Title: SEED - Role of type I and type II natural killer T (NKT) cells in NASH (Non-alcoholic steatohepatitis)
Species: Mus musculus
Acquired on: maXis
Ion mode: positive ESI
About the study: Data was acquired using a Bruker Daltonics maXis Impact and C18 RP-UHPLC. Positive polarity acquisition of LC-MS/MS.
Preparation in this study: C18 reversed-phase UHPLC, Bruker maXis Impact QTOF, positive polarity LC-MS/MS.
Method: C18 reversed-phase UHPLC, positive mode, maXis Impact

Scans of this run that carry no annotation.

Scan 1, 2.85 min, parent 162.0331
m/e | Abund (%)
--- | ---
89.039 | 28.42
91.055 | 4.72
105.047 | 4.02
106.066 | 6.67
107.049 | 15.66
116.050 | 100.00
117.055 | 14.69
128.025 | 5.86
133.054 | 8.21
134.062 | 38.04
144.046 | 59.96
145.049 | 10.61
146.061 | 10.39
148.041 | 7.13

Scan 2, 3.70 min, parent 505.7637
m/e | Abund (%)
--- | ---
86.097 | 15.78
120.082 | 100.00
121.085 | 10.13
147.115 | 11.44
185.168 | 7.24
199.107 | 11.87
215.143 | 12.66
227.104 | 11.51
258.149 | 7.83
267.149 | 14.51
276.154 | 8.44
277.120 | 14.44
373.209 | 26.86
474.257 | 8.01

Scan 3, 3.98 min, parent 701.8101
m/e | Abund (%)
--- | ---
86.097 | 11.95
110.072 | 22.78
120.081 | 4.13
154.062 | 5.17
213.125 | 3.96
217.136 | 4.62
245.129 | 8.18
343.085 | 7.27
369.065 | 21.53
370.063 | 4.07
387.076 | 100.00
388.080 | 21.75
491.182 | 4.09
699.173 | 5.19

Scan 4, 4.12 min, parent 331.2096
m/e | Abund (%)
--- | ---
132.083 | 2.75
137.063 | 2.96
144.082 | 4.53
146.066 | 2.48
159.094 | 5.56
159.118 | 2.75
170.061 | 2.54
186.089 | 2.72
187.155 | 2.39
189.020 | 2.39
227.063 | 2.39
271.060 | 6.59
329.193 | 17.69
331.210 | 100.00

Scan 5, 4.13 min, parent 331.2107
m/e | Abund (%)
--- | ---
123.045 | 3.56
153.019 | 3.81
157.102 | 3.47
159.092 | 6.04
172.034 | 3.47
271.061 | 5.05
329.195 | 31.45
331.210 | 100.00

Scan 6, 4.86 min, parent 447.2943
m/e | Abund (%)
--- | ---
119.085 | 1.60
159.120 | 1.28
295.115 | 1.23
445.245 | 1.23
447.293 | 100.00

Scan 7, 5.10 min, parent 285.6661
m/e | Abund (%)
--- | ---
119.085 | 7.45
133.101 | 8.89
145.104 | 9.36
159.119 | 13.01
161.134 | 7.79
187.107 | 16.13
196.111 | 12.94
200.116 | 12.42
206.116 | 31.91
215.121 | 63.09
224.126 | 100.00
233.131 | 36.82
269.106 | 9.53
271.121 | 9.04

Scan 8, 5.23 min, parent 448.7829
m/e | Abund (%)
--- | ---
159.118 | 11.96
161.133 | 7.08
195.139 | 7.31
199.149 | 6.97
355.267 | 29.83
356.270 | 7.01
411.222 | 7.35
429.232 | 29.32
430.236 | 9.17
437.276 | 7.98
445.230 | 12.04
446.283 | 10.46
446.778 | 8.34
447.243 | 100.00

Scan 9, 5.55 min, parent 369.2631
m/e | Abund (%)
--- | ---
297.489 | 15.20
325.207 | 6.73
369.262 | 100.00

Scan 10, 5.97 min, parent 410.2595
m/e | Abund (%)
--- | ---
119.088 | 16.35
145.102 | 44.24
147.117 | 14.92
149.133 | 21.31
199.149 | 25.93
215.183 | 16.87
309.260 | 100.00
310.921 | 14.21
337.255 | 36.40
355.264 | 80.27
356.271 | 27.34
368.888 | 13.85
370.886 | 18.65
373.277 | 33.03

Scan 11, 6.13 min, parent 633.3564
m/e | Abund (%)
--- | ---
85.029 | 9.09
95.087 | 5.18
122.030 | 5.85
130.086 | 15.67
144.104 | 10.24
157.052 | 5.12
161.131 | 4.75
164.036 | 4.94
457.317 | 4.94
536.234 | 16.89
537.235 | 5.18
633.360 | 100.00

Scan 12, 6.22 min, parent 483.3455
m/e | Abund (%)
--- | ---
147.119 | 3.62
175.146 | 3.02
187.149 | 3.02
229.196 | 3.73
255.220 | 3.35
431.244 | 6.56
437.265 | 38.94
438.266 | 12.40
449.258 | 9.65
451.280 | 3.13
481.264 | 3.09
481.298 | 4.03
481.329 | 7.76
483.344 | 100.00

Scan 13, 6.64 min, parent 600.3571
m/e | Abund (%)
--- | ---
463.279 | 4.48
464.272 | 4.11
481.256 | 3.31
557.279 | 3.27
559.337 | 7.63
565.312 | 4.82
575.290 | 8.04
577.342 | 100.00
578.349 | 35.55
579.354 | 11.86
580.353 | 3.48
595.353 | 38.23
596.355 | 12.90
597.366 | 4.40

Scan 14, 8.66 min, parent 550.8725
m/e | Abund (%)
--- | ---
87.044 | 100.00
530.346 | 56.07

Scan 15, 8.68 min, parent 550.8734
m/e | Abund (%)
--- | ---
87.045 | 100.00
530.353 | 26.59

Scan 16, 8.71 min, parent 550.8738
m/e | Abund (%)
--- | ---
87.047 | 100.00

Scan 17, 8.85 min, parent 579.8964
m/e | Abund (%)
--- | ---
87.046 | 100.00
382.848 | 22.68
559.366 | 29.64

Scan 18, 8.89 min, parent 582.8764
m/e | Abund (%)
--- | ---
87.045 | 30.71
382.851 | 8.41
559.372 | 14.72
582.874 | 100.00

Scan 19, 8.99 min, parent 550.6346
m/e | Abund (%)
--- | ---
309.286 | 6.78
550.636 | 100.00

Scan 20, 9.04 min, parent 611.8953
m/e | Abund (%)
--- | ---
87.046 | 33.22
203.132 | 5.86
588.398 | 12.58
588.891 | 5.05
591.381 | 4.58
611.897 | 100.00

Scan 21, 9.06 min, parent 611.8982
m/e | Abund (%)
--- | ---
81.033 | 5.52
87.045 | 30.61
203.133 | 6.79
344.820 | 4.05
417.251 | 7.10
588.395 | 8.31
588.896 | 5.42
589.391 | 4.36
611.902 | 100.00

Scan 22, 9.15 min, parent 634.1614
m/e | Abund (%)
--- | ---
223.071 | 7.05
224.068 | 7.74
225.047 | 6.59
225.068 | 10.50
226.951 | 13.11
287.012 | 6.59
301.072 | 10.50
355.066 | 7.21
357.070 | 15.57
358.073 | 15.02
374.104 | 7.90
631.414 | 8.74
632.413 | 7.67
634.159 | 100.00

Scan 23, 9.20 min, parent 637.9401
m/e | Abund (%)
--- | ---
87.046 | 100.00
175.138 | 8.64
203.132 | 12.12
226.954 | 22.45
261.173 | 20.20
617.925 | 14.03

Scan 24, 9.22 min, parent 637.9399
m/e | Abund (%)
--- | ---
87.046 | 100.00
117.093 | 11.36
145.090 | 11.22
158.963 | 7.62
203.133 | 17.66
261.176 | 7.26
300.886 | 7.84
310.313 | 8.80
341.199 | 8.80
417.251 | 9.31
617.405 | 17.74
617.915 | 14.15
618.414 | 12.32
636.154 | 6.96

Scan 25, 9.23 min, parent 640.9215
m/e | Abund (%)
--- | ---
81.033 | 3.19
87.046 | 26.05
88.050 | 4.78
203.131 | 5.76
341.198 | 3.19
417.253 | 3.11
458.848 | 2.75
591.376 | 2.86
617.414 | 7.46
617.919 | 11.91
640.918 | 100.00

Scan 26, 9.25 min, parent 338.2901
m/e | Abund (%)
--- | ---
134.099 | 26.59
266.195 | 4.38
267.203 | 6.35
268.208 | 1.78
338.290 | 100.00

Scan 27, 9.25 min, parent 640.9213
m/e | Abund (%)
--- | ---
87.046 | 30.29
88.051 | 3.38
117.092 | 3.61
145.088 | 3.02
203.131 | 7.55
341.198 | 2.76
417.254 | 3.71
475.297 | 4.56
533.349 | 2.79
588.398 | 3.31
617.419 | 7.09
617.894 | 2.99
617.923 | 5.12
640.922 | 100.00

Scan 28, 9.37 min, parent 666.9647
m/e | Abund (%)
--- | ---
87.046 | 100.00
145.089 | 25.00
203.132 | 25.98
226.956 | 15.20
261.170 | 19.60
359.206 | 13.23
646.434 | 14.05
646.942 | 17.48
664.462 | 12.59

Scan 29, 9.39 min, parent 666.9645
m/e | Abund (%)
--- | ---
87.046 | 100.00
88.049 | 8.47
145.088 | 8.31
203.132 | 23.66
261.172 | 7.03
311.303 | 7.79
341.201 | 7.18
417.257 | 6.57
475.295 | 6.12
591.377 | 7.71
646.440 | 15.42
646.948 | 15.72

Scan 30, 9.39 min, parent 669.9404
m/e | Abund (%)
--- | ---
87.046 | 20.86
117.092 | 2.82
203.132 | 7.24
261.173 | 3.32
341.195 | 3.03
622.042 | 3.08
646.434 | 6.29
646.953 | 3.14
647.441 | 2.58
669.943 | 100.00

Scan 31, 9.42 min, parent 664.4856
m/e | Abund (%)
--- | ---
87.046 | 100.00
117.094 | 9.53
145.089 | 7.70
158.974 | 5.54
175.139 | 5.40
200.124 | 7.64
203.133 | 16.96
233.178 | 6.62
261.175 | 7.97
341.204 | 7.77
533.340 | 7.77
646.434 | 9.12

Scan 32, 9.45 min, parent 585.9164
m/e | Abund (%)
--- | ---
157.126 | 100.00
215.169 | 31.47
565.393 | 38.23
567.378 | 22.64
582.875 | 60.89
583.380 | 66.75

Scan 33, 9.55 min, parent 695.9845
m/e | Abund (%)
--- | ---
87.046 | 100.00
99.082 | 9.24
117.093 | 12.12
145.089 | 10.09
203.133 | 28.56
204.136 | 6.95
216.927 | 8.98
218.923 | 7.54
226.957 | 11.80
417.252 | 8.45
591.376 | 9.57
621.431 | 5.51
675.457 | 11.66
675.964 | 10.55

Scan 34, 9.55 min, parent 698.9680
m/e | Abund (%)
--- | ---
81.034 | 2.18
87.046 | 30.12
117.092 | 3.01
145.088 | 5.92
200.125 | 2.31
203.131 | 4.87
226.958 | 4.01
341.196 | 2.58
359.210 | 3.69
417.254 | 2.41
591.372 | 2.11
675.462 | 6.60
675.965 | 4.84
698.965 | 100.00

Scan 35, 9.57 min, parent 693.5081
m/e | Abund (%)
--- | ---
87.046 | 100.00
117.096 | 15.60
145.090 | 14.50
175.138 | 19.76
200.131 | 10.25
203.133 | 30.74
226.958 | 10.89
261.178 | 13.48
341.201 | 12.93
417.257 | 17.91
475.299 | 13.66
533.340 | 11.18
675.460 | 15.52
691.468 | 21.61

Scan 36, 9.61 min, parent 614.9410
m/e | Abund (%)
--- | ---
87.045 | 25.95
157.126 | 62.84
216.926 | 25.95
226.958 | 35.79
362.840 | 19.91
444.792 | 18.79
452.807 | 22.38
594.409 | 22.14
594.916 | 20.13
611.400 | 37.35
611.897 | 100.00
612.398 | 34.23

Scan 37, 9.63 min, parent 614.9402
m/e | Abund (%)
--- | ---
87.047 | 37.67
99.086 | 18.18
117.092 | 16.88
157.126 | 100.00
158.969 | 19.85
344.826 | 17.25
430.813 | 15.39
594.418 | 53.61
594.914 | 22.63
595.422 | 15.95
611.400 | 32.28
611.902 | 67.72
612.399 | 16.32
613.439 | 16.52

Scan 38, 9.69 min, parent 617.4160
m/e | Abund (%)
--- | ---
87.048 | 11.40
184.894 | 7.60
331.962 | 8.20
393.981 | 15.04
413.989 | 11.83
415.980 | 9.94
455.999 | 12.98
476.001 | 9.45
477.997 | 19.92
540.013 | 56.10
558.025 | 26.61
594.409 | 6.30
615.589 | 13.84
617.418 | 100.00

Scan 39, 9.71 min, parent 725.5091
m/e | Abund (%)
--- | ---
81.033 | 6.80
87.046 | 100.00
117.094 | 12.76
145.090 | 7.98
200.127 | 6.13
203.133 | 19.12
261.175 | 8.09
319.223 | 8.09
341.198 | 6.46
399.238 | 5.45
475.293 | 6.02
704.482 | 7.03
704.987 | 10.51
725.503 | 39.01

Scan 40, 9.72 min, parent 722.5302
m/e | Abund (%)
--- | ---
87.047 | 100.00
117.095 | 13.79
145.089 | 5.33
175.138 | 8.65
200.127 | 11.66
203.133 | 28.59
233.181 | 10.47
261.177 | 17.55
319.218 | 9.72
341.204 | 6.08
415.239 | 5.14
417.257 | 6.65
475.299 | 7.28
704.488 | 5.64

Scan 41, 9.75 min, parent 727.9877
m/e | Abund (%)
--- | ---
87.047 | 25.83
157.127 | 2.76
203.131 | 7.28
261.173 | 2.98
341.200 | 2.50
417.252 | 3.95
704.487 | 4.11
704.987 | 2.53
724.827 | 5.06
725.165 | 7.67
725.502 | 9.83
725.841 | 6.28
726.180 | 3.21
727.990 | 100.00

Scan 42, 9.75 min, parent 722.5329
m/e | Abund (%)
--- | ---
87.046 | 100.00
99.083 | 5.50
117.092 | 6.21
145.091 | 9.92
175.137 | 10.44
200.127 | 9.84
203.133 | 24.34
341.202 | 5.62
399.242 | 6.29
417.257 | 8.31
475.298 | 7.56
533.348 | 6.96
704.484 | 7.71
707.470 | 5.50

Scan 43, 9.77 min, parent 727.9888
m/e | Abund (%)
--- | ---
87.046 | 32.55
200.126 | 4.38
203.132 | 5.68
261.177 | 3.91
341.201 | 3.94
417.255 | 4.20
704.482 | 4.00
704.979 | 5.12
724.834 | 5.14
725.169 | 5.48
725.504 | 12.97
725.841 | 5.14
726.184 | 4.24
727.990 | 100.00

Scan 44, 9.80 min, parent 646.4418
m/e | Abund (%)
--- | ---
87.046 | 3.64
157.124 | 8.89
242.932 | 2.98
322.876 | 2.94
411.287 | 3.53
429.299 | 4.59
527.356 | 3.31
623.443 | 4.59
623.933 | 3.71
646.443 | 100.00

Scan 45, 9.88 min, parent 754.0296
m/e | Abund (%)
--- | ---
87.047 | 100.00
117.093 | 15.87
145.089 | 13.51
200.127 | 15.33
203.132 | 33.76
216.926 | 8.00
226.954 | 7.20
258.170 | 7.40
261.174 | 17.35
341.205 | 6.79
417.252 | 7.06
733.501 | 7.67
733.997 | 8.20
754.020 | 8.40

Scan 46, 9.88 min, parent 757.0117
m/e | Abund (%)
--- | ---
87.046 | 25.18
200.125 | 4.29
203.131 | 5.73
204.134 | 2.23
226.957 | 2.59
229.147 | 3.77
341.200 | 3.03
417.255 | 3.81
533.339 | 2.04
649.430 | 2.21
727.476 | 2.27
733.507 | 5.31
734.008 | 2.36
757.008 | 100.00

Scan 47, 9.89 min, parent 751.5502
m/e | Abund (%)
--- | ---
87.047 | 100.00
117.094 | 16.02
145.089 | 16.96
175.135 | 14.29
200.123 | 14.77
203.134 | 36.79
204.136 | 12.82
233.182 | 11.88
261.175 | 19.69
291.228 | 8.83
319.217 | 11.33
417.256 | 11.10
649.434 | 11.49
748.493 | 9.38

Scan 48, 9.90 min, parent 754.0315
m/e | Abund (%)
--- | ---
81.033 | 6.35
87.046 | 100.00
117.092 | 11.19
145.087 | 13.84
175.136 | 9.18
200.126 | 12.19
203.134 | 28.00
261.175 | 8.40
341.200 | 6.87
417.259 | 7.97
591.381 | 6.98
707.469 | 5.87
733.503 | 10.42
734.003 | 8.15

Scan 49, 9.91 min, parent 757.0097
m/e | Abund (%)
--- | ---
87.046 | 26.45
145.090 | 3.76
200.127 | 2.97
203.132 | 7.50
261.177 | 2.45
341.203 | 2.49
399.243 | 1.61
417.252 | 3.58
475.293 | 1.72
707.469 | 2.66
733.503 | 3.69
734.002 | 1.63
754.042 | 1.71
757.007 | 100.00

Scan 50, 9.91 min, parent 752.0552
m/e | Abund (%)
--- | ---
87.046 | 100.00
99.085 | 6.71
117.095 | 14.58
145.090 | 7.44
157.126 | 6.37
200.126 | 12.35
203.132 | 34.11
261.178 | 7.78
319.221 | 6.76
341.202 | 6.54
417.252 | 8.68
591.382 | 10.00
733.517 | 7.53
734.000 | 7.57

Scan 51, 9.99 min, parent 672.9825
m/e | Abund (%)
--- | ---
81.075 | 9.08
87.048 | 9.42
99.083 | 20.31
115.076 | 12.60
117.095 | 18.38
157.127 | 75.59
175.137 | 9.31
216.925 | 9.08
652.451 | 16.69
669.443 | 54.15
669.948 | 100.00
670.445 | 58.59
670.960 | 24.06
671.460 | 9.53

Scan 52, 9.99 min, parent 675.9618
m/e | Abund (%)
--- | ---
99.082 | 5.92
115.080 | 5.48
157.126 | 19.52
215.167 | 5.68
216.927 | 3.92
371.255 | 3.52
372.257 | 3.72
444.774 | 3.44
652.462 | 5.16
652.937 | 3.96
653.461 | 3.40
675.964 | 100.00

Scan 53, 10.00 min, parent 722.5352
m/e | Abund (%)
--- | ---
87.047 | 100.00
117.092 | 36.52
175.138 | 51.37
186.132 | 28.49
200.124 | 31.23
203.134 | 25.24
226.956 | 25.59
389.255 | 35.84
438.297 | 40.45
447.299 | 34.99
505.348 | 32.93
621.430 | 25.24
679.474 | 24.57
720.484 | 25.76

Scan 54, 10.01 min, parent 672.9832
m/e | Abund (%)
--- | ---
87.044 | 25.39
99.082 | 44.26
157.126 | 93.46
226.954 | 15.52
295.189 | 18.52
371.246 | 13.76
652.455 | 21.88
652.970 | 32.62
653.454 | 16.76
669.445 | 98.58
669.945 | 100.00
670.450 | 56.45
670.949 | 16.76

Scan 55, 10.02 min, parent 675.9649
m/e | Abund (%)
--- | ---
87.046 | 4.50
99.082 | 5.11
157.126 | 21.38
177.126 | 4.75
652.464 | 6.07
675.962 | 100.00

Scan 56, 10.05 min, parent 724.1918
m/e | Abund (%)
--- | ---
87.047 | 88.62
117.095 | 100.00
203.131 | 38.28
313.204 | 27.08
389.260 | 34.35
417.251 | 27.95
438.298 | 35.23
438.797 | 27.95
447.305 | 45.85
467.318 | 38.57
505.343 | 36.82
563.391 | 27.22
621.426 | 30.86
679.466 | 28.10

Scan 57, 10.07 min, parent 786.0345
m/e | Abund (%)
--- | ---
87.046 | 21.56
88.049 | 1.95
145.090 | 3.20
200.126 | 4.14
203.132 | 6.28
229.148 | 2.87
261.176 | 3.83
319.218 | 2.92
417.252 | 2.66
762.526 | 2.82
763.021 | 1.94
783.556 | 4.16
783.880 | 3.46
786.031 | 100.00

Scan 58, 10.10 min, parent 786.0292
m/e | Abund (%)
--- | ---
87.046 | 31.07
200.126 | 3.66
203.131 | 8.12
261.175 | 3.53
417.255 | 2.29
475.297 | 2.12
707.461 | 2.38
762.520 | 3.99
763.025 | 3.02
765.511 | 2.27
783.549 | 4.02
783.887 | 3.71
784.221 | 2.43
786.029 | 100.00

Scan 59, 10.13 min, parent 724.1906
m/e | Abund (%)
--- | ---
87.046 | 100.00
117.095 | 37.72
175.138 | 36.13
186.131 | 37.38
226.959 | 53.03
380.255 | 59.23
389.260 | 37.01
438.297 | 46.80
447.306 | 62.26
467.320 | 70.46
496.342 | 40.38
505.343 | 48.75
621.426 | 45.56
679.476 | 41.82

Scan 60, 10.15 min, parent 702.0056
m/e | Abund (%)
--- | ---
90.977 | 12.29
99.083 | 27.32
157.126 | 59.77
158.968 | 17.05
175.137 | 13.88
226.956 | 52.64
362.937 | 10.17
675.970 | 11.97
681.485 | 14.09
681.973 | 13.24
698.464 | 67.77
698.965 | 100.00
699.466 | 35.18
699.960 | 13.34
